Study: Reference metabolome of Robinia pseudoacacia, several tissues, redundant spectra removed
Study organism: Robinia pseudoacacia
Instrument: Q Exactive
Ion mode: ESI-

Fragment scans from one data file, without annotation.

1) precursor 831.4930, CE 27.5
71.014:0.07 78.986:0.06 79.957:0.30 80.965:0.72 94.981:0.15 148.991:0.07
152.986:0.07 164.986:0.11 225.007:0.22 831.493:1.00

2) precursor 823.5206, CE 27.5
59.014:0.03 111.082:0.16 167.108:0.03 177.128:0.03 179.108:0.03 195.139:0.11
247.207:0.04 273.186:0.03 291.196:1.00 292.200:0.07

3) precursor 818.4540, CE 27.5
61.988:1.00

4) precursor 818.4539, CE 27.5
61.988:1.00

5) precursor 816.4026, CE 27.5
61.988:1.00 80.965:0.04

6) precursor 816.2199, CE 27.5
61.988:1.00 283.061:0.02

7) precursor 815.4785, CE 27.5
71.014:0.05 78.959:0.08 80.965:0.10 209.118:1.00 210.122:0.06 227.129:0.13
253.092:0.09 277.217:0.90 278.221:0.08 797.412:0.06

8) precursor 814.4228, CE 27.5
61.988:1.00

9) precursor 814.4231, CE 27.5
61.988:1.00

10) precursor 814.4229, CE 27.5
61.988:1.00

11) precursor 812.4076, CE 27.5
61.988:1.00

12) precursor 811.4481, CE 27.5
59.014:0.09 195.139:0.10 197.118:0.24 205.123:0.09 223.134:1.00 224.137:0.05
253.093:0.14 291.196:0.18 309.207:0.55 459.224:0.15
